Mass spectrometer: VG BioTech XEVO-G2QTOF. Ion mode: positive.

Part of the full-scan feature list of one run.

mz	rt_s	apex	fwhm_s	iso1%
90.506	643	6.9e2	3	-
141.983	643	3.5e2	6	-
91.504	643	3.4e2	4	-
111.521	643	6.1e2	5	-
130.051	643	1.7e2	3	-
639.286	643	1.5e2	1	-
85.074	643	1.3e2	3	-
186.979	644	3.4e2	2	-
354.410	644	2.8e2	1	-
99.512	644	1.8e2	2	-
190.962	644	1.6e2	2	-
656.287	644	1.5e2	2	-
142.991	644	1.6e2	3	-
160.981	644	1.6e2	1	-
149.929	644	1.5e2	3	-
195.991	644	1.4e2	2	-
121.062	644	2.1e2	4	-
281.252	644	1.7e2	2	-
147.931	644	1.5e2	2	-
112.519	644	4.4e2	3	-
335.260	644	2.8e2	2	-
255.234	644	2.6e2	3	-
655.297	644	2.1e2	2	-
116.071	644	1.7e2	3	-
148.060	644	1.6e2	3	-
186.983	645	3.8e2	2	-
284.910	645	3.4e2	4	-
113.019	645	3.0e2	5	-
265.256	645	2.1e2	1	-
147.935	645	1.6e2	2	-
286.903	645	1.5e2	3	-
90.507	645	6.0e2	2	-
140.994	645	2.7e2	10	-
190.958	645	2.3e2	2	-
109.522	645	1.6e2	4	-
655.275	646	2.7e2	2	31
313.272	646	3.2e2	4	-
91.508	646	1.5e2	4	-
637.274	649	2.4e2	8	-
667.279	649	2.0e2	4	-
637.262	650	2.7e2	6	-
667.268	650	1.6e2	6	-
609.273	650	7.5e2	5	-
636.259	650	1.8e2	6	-
679.450	650	1.8e2	2	-
610.266	650	1.6e2	5	-
532.323	650	1.4e2	6	-
319.288	651	2.4e2	2	-
459.301	651	2.3e2	5	-
187.130	651	1.7e2	9	-
668.264	651	1.4e2	3	-
265.248	651	2.0e2	5	-
658.518	651	2.0e2	3	-
299.252	651	1.6e2	11	-
213.223	651	1.5e2	10	-
153.127	652	3.9e2	11	-
363.314	652	3.1e2	3	-
699.268	652	1.8e2	4	-
621.244	652	1.7e2	4	-
121.067	652	1.5e2	4	-
570.605	652	4.6e2	3	-
614.489	652	3.3e2	12	-
421.355	652	2.6e2	2	-
679.436	652	2.4e2	3	-
227.201	652	2.3e2	7	-
251.045	652	1.5e2	3	-
199.168	652	1.5e2	2	-
284.270	653	5.9e2	4	-
605.243	653	4.4e2	5	-
112.017	653	4.4e2	6	-
297.241	653	3.6e2	8	-
592.390	653	2.2e2	9	-
163.039	653	2.0e2	10	-
245.229	653	2.0e2	6	-
282.250	653	1.8e2	9	-
746.574	653	1.8e2	10	-
671.304	653	1.8e2	5	-
509.420	653	1.7e2	9	-
110.020	653	1.7e2	9	-
685.288	654	5.5e2	7	-
465.378	654	3.8e2	9	-
591.370	654	2.7e2	5	-
137.132	654	2.6e2	12	-
469.256	654	2.5e2	5	-
636.274	654	2.4e2	5	-
223.992	654	2.1e2	14	-
449.106	654	1.8e2	6	-
553.434	654	1.4e2	10	-
185.155	654	1.3e2	7	-
525.217	655	4.9e2	10	-
263.237	655	4.8e2	6	-
503.332	655	3.8e2	13	-
547.364	655	3.8e2	6	-
121.064	655	3.4e2	16	-
337.275	655	2.7e2	6	-
466.413	655	2.7e2	6	-
715.317	655	2.5e2	12	-
123.115	655	2.3e2	10	-
223.064	655	1.7e2	4	-
714.278	655	1.5e2	7	-
